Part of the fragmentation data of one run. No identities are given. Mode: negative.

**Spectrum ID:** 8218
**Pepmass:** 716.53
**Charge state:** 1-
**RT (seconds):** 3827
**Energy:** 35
# Mass | Abundance
253.27 | 3
255.24 | 24
256.28 | 4
279.29 | 3
281.12 | 100
282.16 | 11
452.21 | 15
478.25 | 1
671.02 | 3
672.10 | 2

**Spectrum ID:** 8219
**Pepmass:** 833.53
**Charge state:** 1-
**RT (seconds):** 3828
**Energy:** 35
# Mass | Abundance
241.00 | 12
255.20 | 50
279.33 | 14
297.01 | 14
391.22 | 47
553.17 | 100
554.26 | 23
571.21 | 21
577.32 | 14
599.41 | 13

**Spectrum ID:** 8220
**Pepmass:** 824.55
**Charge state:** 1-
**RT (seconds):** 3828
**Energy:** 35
# Mass | Abundance
279.23 | 2
762.32 | 5
764.29 | 100
765.27 | 20
776.41 | 2
777.14 | 2

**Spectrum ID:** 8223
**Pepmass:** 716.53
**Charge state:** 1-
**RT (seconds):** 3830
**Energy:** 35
# Mass | Abundance
253.27 | 3
255.12 | 31
256.27 | 3
279.30 | 4
281.18 | 100
282.28 | 13
452.28 | 15
453.35 | 3
478.20 | 3
670.84 | 5

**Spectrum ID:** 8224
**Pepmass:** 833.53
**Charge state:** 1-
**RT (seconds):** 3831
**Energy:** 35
# Mass | Abundance
240.93 | 12
255.23 | 44
279.27 | 21
297.01 | 19
391.10 | 62
553.19 | 100
554.27 | 28
571.26 | 21
577.26 | 13
578.19 | 7

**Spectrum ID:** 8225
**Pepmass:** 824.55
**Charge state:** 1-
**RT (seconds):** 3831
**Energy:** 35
# Mass | Abundance
277.26 | 1
279.24 | 3
762.26 | 6
764.26 | 100
765.36 | 26
777.16 | 2

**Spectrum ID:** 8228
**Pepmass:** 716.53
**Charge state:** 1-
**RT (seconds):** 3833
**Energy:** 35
# Mass | Abundance
253.14 | 3
255.21 | 29
256.35 | 2
279.27 | 2
281.20 | 100
282.24 | 11
452.17 | 16
453.18 | 2
478.14 | 3
671.24 | 2

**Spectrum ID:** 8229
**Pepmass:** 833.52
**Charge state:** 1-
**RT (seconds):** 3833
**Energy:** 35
# Mass | Abundance
241.05 | 19
255.15 | 36
279.21 | 26
297.04 | 14
391.18 | 55
553.16 | 100
554.28 | 22
571.30 | 23
577.16 | 14
599.29 | 18

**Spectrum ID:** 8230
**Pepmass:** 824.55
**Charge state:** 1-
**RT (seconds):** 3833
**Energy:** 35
# Mass | Abundance
279.26 | 2
762.23 | 4
764.28 | 100
765.29 | 18
776.98 | 3

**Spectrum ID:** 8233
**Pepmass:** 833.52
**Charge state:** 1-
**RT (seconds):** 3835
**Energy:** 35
# Mass | Abundance
241.00 | 17
255.22 | 34
279.16 | 20
297.09 | 16
391.09 | 64
415.11 | 15
553.18 | 100
554.27 | 27
571.25 | 24
577.26 | 24

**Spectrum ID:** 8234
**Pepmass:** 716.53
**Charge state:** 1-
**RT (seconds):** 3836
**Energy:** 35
# Mass | Abundance
253.17 | 3
255.13 | 31
256.25 | 4
279.17 | 3
281.16 | 100
282.20 | 12
452.18 | 15
453.22 | 3
478.21 | 3
670.81 | 2

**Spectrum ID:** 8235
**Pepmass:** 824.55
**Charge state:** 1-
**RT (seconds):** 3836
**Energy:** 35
# Mass | Abundance
279.26 | 1
762.34 | 5
764.24 | 100
765.35 | 23
776.60 | 1
777.31 | 1

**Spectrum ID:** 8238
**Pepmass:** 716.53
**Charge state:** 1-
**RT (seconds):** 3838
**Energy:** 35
# Mass | Abundance
253.19 | 3
255.15 | 35
256.25 | 5
279.17 | 5
281.20 | 100
282.26 | 15
434.05 | 2
452.18 | 16
453.02 | 2
478.17 | 3

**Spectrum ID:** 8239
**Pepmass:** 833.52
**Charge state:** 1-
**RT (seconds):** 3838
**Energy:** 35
# Mass | Abundance
240.90 | 17
255.26 | 31
279.12 | 16
296.99 | 14
391.06 | 58
553.24 | 100
554.28 | 19
571.25 | 17
577.18 | 18
599.34 | 13

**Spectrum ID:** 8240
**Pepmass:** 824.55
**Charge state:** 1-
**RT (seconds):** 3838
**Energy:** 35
# Mass | Abundance
279.29 | 3
762.31 | 6
764.25 | 100
765.40 | 19
777.18 | 2
778.18 | 1

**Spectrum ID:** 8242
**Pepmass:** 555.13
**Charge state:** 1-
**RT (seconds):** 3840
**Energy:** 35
# Mass | Abundance
163.05 | 5
270.98 | 50
271.97 | 8
282.97 | 100
284.08 | 14
409.06 | 3

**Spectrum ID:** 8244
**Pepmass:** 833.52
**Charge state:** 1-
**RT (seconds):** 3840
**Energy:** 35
# Mass | Abundance
240.94 | 17
255.24 | 41
279.25 | 15
297.15 | 22
391.10 | 61
553.19 | 100
554.18 | 21
571.21 | 22
577.32 | 23
599.39 | 13

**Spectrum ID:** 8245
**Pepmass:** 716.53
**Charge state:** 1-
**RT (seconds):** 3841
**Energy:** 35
# Mass | Abundance
255.16 | 31
256.17 | 4
279.15 | 3
281.13 | 100
282.25 | 12
434.24 | 1
452.18 | 18
453.20 | 3
478.16 | 3
670.95 | 2

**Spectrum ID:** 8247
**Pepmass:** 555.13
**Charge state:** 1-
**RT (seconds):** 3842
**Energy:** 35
# Mass | Abundance
162.93 | 5
271.02 | 55
272.10 | 7
283.01 | 100
284.00 | 14
409.10 | 4

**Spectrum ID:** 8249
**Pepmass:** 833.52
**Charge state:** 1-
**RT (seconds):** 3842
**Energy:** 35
# Mass | Abundance
241.08 | 14
255.24 | 32
279.28 | 19
297.11 | 13
391.17 | 53
553.16 | 100
554.19 | 24
571.26 | 24
577.19 | 17
599.22 | 12

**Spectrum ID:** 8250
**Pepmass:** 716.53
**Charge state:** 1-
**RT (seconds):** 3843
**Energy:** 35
# Mass | Abundance
253.20 | 2
255.16 | 28
256.32 | 4
279.23 | 5
281.21 | 100
282.24 | 9
452.19 | 16
453.26 | 2
478.11 | 3
670.89 | 3

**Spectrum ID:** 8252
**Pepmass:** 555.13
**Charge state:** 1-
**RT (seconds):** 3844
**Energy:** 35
# Mass | Abundance
162.96 | 6
271.00 | 46
272.09 | 7
282.95 | 100
284.03 | 12
409.00 | 4

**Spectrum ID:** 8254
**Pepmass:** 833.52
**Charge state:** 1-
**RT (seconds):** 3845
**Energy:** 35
# Mass | Abundance
240.96 | 14
255.25 | 40
279.19 | 22
297.02 | 16
391.08 | 65
415.13 | 11
553.25 | 100
554.26 | 26
571.18 | 19
577.16 | 29

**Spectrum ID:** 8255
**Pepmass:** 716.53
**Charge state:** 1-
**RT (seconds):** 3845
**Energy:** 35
# Mass | Abundance
253.27 | 3
255.16 | 36
256.28 | 5
279.25 | 4
281.17 | 100
282.19 | 13
452.14 | 18
453.17 | 3
478.17 | 3
670.95 | 4

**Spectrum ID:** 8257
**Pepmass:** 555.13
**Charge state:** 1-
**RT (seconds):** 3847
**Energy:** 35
# Mass | Abundance
163.08 | 5
271.01 | 50
271.98 | 6
283.00 | 100
284.03 | 14
409.00 | 5

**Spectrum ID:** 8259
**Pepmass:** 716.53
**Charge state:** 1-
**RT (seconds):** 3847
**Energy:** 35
# Mass | Abundance
253.18 | 3
255.19 | 25
256.19 | 5
279.26 | 3
281.16 | 100
282.24 | 8
452.15 | 15
478.17 | 2
669.31 | 1
671.13 | 4

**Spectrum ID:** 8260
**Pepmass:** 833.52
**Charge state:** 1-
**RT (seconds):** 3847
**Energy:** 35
# Mass | Abundance
241.06 | 12
255.27 | 41
296.99 | 22
391.09 | 67
392.15 | 13
553.18 | 100
554.23 | 19
571.24 | 25
577.17 | 15
599.21 | 12

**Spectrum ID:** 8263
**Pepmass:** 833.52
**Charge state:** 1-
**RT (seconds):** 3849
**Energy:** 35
# Mass | Abundance
241.08 | 15
255.23 | 48
279.19 | 22
297.07 | 17
391.11 | 77
553.16 | 100
554.27 | 26
571.20 | 25
577.25 | 25
599.27 | 15

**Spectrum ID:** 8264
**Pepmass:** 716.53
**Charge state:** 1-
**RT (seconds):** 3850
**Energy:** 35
# Mass | Abundance
255.19 | 30
256.30 | 3
279.24 | 3
281.23 | 100
282.31 | 12
434.21 | 2
452.22 | 19
453.23 | 2
460.42 | 2
478.24 | 1

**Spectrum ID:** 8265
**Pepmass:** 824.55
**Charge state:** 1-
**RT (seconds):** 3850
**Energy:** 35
# Mass | Abundance
279.21 | 2
762.36 | 5
764.23 | 100
765.30 | 24
776.86 | 2
777.91 | 1

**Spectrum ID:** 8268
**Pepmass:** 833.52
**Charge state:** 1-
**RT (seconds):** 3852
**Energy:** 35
# Mass | Abundance
241.09 | 22
255.26 | 38
279.28 | 19
297.07 | 14
391.14 | 72
553.17 | 100
554.17 | 16
571.23 | 24
577.14 | 26
599.30 | 10

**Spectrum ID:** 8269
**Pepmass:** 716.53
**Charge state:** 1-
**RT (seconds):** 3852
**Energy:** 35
# Mass | Abundance
253.21 | 3
255.23 | 28
256.33 | 5
279.44 | 2
281.18 | 100
282.31 | 11
452.13 | 17
453.14 | 4
478.29 | 3
671.03 | 2

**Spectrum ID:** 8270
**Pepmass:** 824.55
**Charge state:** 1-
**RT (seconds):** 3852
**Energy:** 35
# Mass | Abundance
279.29 | 2
762.36 | 3
764.31 | 100
765.34 | 26
777.12 | 2

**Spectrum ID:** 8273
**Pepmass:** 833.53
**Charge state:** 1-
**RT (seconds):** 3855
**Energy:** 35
# Mass | Abundance
241.06 | 18
255.19 | 45
279.22 | 16
296.93 | 16
391.10 | 64
392.22 | 13
553.23 | 100
554.19 | 17
571.28 | 24
577.18 | 24

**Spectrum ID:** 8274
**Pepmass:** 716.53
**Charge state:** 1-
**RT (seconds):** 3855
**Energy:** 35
# Mass | Abundance
253.13 | 3
255.12 | 34
256.19 | 4
279.28 | 4
281.17 | 100
282.16 | 14
283.08 | 2
452.18 | 18
453.30 | 3
478.25 | 2

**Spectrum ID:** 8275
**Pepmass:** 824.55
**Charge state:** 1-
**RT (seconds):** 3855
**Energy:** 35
# Mass | Abundance
279.21 | 3
762.35 | 5
764.24 | 100
765.29 | 16
777.05 | 2

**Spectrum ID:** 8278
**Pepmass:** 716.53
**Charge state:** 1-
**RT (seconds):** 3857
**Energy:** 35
# Mass | Abundance
253.26 | 2
254.52 | 2
255.21 | 31
256.20 | 5
279.09 | 4
281.19 | 100
282.20 | 10
452.23 | 13
478.25 | 3
671.21 | 2

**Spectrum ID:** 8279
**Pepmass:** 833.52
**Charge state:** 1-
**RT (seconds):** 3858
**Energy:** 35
# Mass | Abundance
240.91 | 17
255.21 | 39
279.25 | 14
296.99 | 20
391.12 | 61
553.16 | 100
554.23 | 24
571.31 | 25
577.16 | 19
599.35 | 15

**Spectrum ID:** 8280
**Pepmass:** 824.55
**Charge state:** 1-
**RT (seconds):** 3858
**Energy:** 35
# Mass | Abundance
279.15 | 3
743.39 | 1
762.40 | 5
764.29 | 100
765.43 | 24
776.88 | 3
777.93 | 1

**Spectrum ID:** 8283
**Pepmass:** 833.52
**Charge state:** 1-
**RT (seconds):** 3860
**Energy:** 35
# Mass | Abundance
241.02 | 25
255.27 | 49
279.20 | 22
296.93 | 18
391.13 | 68
415.18 | 14
553.14 | 100
554.28 | 18
571.28 | 28
577.29 | 38

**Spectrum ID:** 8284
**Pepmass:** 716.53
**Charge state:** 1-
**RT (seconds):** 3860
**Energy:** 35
# Mass | Abundance
253.21 | 3
255.24 | 27
256.23 | 3
279.22 | 3
281.20 | 100
282.24 | 15
452.14 | 16
453.25 | 3
478.13 | 2
671.17 | 2

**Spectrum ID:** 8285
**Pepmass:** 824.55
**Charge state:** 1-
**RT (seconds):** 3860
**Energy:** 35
# Mass | Abundance
279.12 | 3
762.33 | 5
764.28 | 100
765.30 | 28
776.87 | 2
777.51 | 1

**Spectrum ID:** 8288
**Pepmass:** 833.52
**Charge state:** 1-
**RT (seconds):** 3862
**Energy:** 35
# Mass | Abundance
241.03 | 18
255.26 | 37
279.12 | 20
297.03 | 16
391.16 | 54
553.23 | 100
554.18 | 25
571.21 | 18
577.26 | 16
599.24 | 13

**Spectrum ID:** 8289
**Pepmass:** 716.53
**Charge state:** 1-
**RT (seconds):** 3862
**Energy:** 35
# Mass | Abundance
253.17 | 3
255.21 | 28
256.33 | 3
279.26 | 5
281.15 | 100
282.29 | 11
434.23 | 2
452.23 | 16
453.47 | 2
478.22 | 3

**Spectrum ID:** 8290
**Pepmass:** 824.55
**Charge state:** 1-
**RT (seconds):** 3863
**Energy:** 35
# Mass | Abundance
279.25 | 3
762.33 | 5
764.26 | 100
765.25 | 21
777.04 | 2
778.23 | 2

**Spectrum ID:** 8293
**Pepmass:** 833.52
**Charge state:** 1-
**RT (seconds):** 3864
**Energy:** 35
# Mass | Abundance
241.03 | 11
255.30 | 41
279.15 | 18
297.16 | 11
391.09 | 55
553.20 | 100
554.23 | 18
571.15 | 15
577.15 | 17
599.37 | 11

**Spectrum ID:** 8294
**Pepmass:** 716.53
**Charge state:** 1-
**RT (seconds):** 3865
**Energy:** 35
# Mass | Abundance
253.18 | 3
255.18 | 34
256.16 | 5
279.23 | 3
280.50 | 4
281.20 | 100
282.27 | 12
452.13 | 19
453.17 | 3
478.08 | 2

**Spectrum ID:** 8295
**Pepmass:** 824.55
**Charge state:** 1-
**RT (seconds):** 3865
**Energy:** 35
# Mass | Abundance
279.27 | 2
762.26 | 5
764.27 | 100
765.39 | 20
776.87 | 2

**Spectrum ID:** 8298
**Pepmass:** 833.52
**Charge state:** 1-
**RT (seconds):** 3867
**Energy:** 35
# Mass | Abundance
240.92 | 24
255.16 | 47
279.11 | 18
296.95 | 12
391.09 | 46
553.15 | 100
554.26 | 17
571.26 | 28
577.15 | 18
599.35 | 9

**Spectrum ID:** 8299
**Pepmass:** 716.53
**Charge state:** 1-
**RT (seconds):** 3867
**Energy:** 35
# Mass | Abundance
253.20 | 3
255.24 | 27
256.30 | 5
279.15 | 4
281.16 | 100
282.27 | 11
452.20 | 15
453.25 | 3
478.34 | 2
672.02 | 1

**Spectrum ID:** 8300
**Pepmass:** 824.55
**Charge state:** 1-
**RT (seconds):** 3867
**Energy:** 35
# Mass | Abundance
279.25 | 3
762.32 | 5
764.26 | 100
765.27 | 16
776.88 | 3
778.05 | 1

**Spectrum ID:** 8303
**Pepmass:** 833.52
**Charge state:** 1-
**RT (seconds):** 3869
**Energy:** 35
# Mass | Abundance
241.02 | 17
255.16 | 40
279.22 | 21
297.10 | 15
391.05 | 66
553.23 | 100
554.17 | 17
571.28 | 23
577.32 | 21
599.44 | 12

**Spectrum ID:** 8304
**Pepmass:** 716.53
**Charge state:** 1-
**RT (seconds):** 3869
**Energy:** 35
# Mass | Abundance
253.11 | 3
255.15 | 31
256.04 | 4
279.23 | 3
281.15 | 100
282.21 | 11
452.26 | 15
453.18 | 3
478.24 | 3
671.16 | 3

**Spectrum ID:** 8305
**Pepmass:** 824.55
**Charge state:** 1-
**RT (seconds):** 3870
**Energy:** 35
# Mass | Abundance
279.29 | 2
762.33 | 5
763.62 | 7
764.28 | 100
765.26 | 27
777.01 | 3

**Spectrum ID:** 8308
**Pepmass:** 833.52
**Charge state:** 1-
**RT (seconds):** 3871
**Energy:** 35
# Mass | Abundance
240.94 | 16
255.18 | 42
279.21 | 16
296.98 | 14
391.20 | 58
392.10 | 9
553.20 | 100
554.32 | 17
571.32 | 25
577.25 | 30

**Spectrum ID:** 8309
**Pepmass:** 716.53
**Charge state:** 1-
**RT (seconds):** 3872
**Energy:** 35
# Mass | Abundance
253.16 | 3
255.20 | 31
256.12 | 4
279.08 | 3
281.17 | 100
282.22 | 9
283.07 | 1
452.24 | 13
453.17 | 2
478.29 | 2

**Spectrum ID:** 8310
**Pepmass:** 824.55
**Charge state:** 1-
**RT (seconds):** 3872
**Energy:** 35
# Mass | Abundance
279.30 | 3
514.97 | 1
762.41 | 3
764.26 | 100
765.30 | 24
777.11 | 2
777.95 | 1

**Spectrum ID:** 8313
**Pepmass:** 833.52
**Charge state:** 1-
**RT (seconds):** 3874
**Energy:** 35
# Mass | Abundance
255.17 | 39
297.01 | 14
391.11 | 58
392.19 | 15
415.12 | 17
553.18 | 100
554.29 | 25
571.19 | 18
577.32 | 21
599.34 | 17

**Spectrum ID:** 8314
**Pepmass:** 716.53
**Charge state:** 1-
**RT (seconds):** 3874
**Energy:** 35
# Mass | Abundance
253.22 | 3
255.14 | 30
256.24 | 4
279.12 | 6
281.14 | 100
282.22 | 12
452.23 | 14
453.29 | 3
478.11 | 3
671.05 | 3

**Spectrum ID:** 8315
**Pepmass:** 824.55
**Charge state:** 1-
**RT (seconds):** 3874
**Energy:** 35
# Mass | Abundance
279.22 | 3
762.32 | 4
764.24 | 100
765.38 | 27
777.06 | 2
778.08 | 1

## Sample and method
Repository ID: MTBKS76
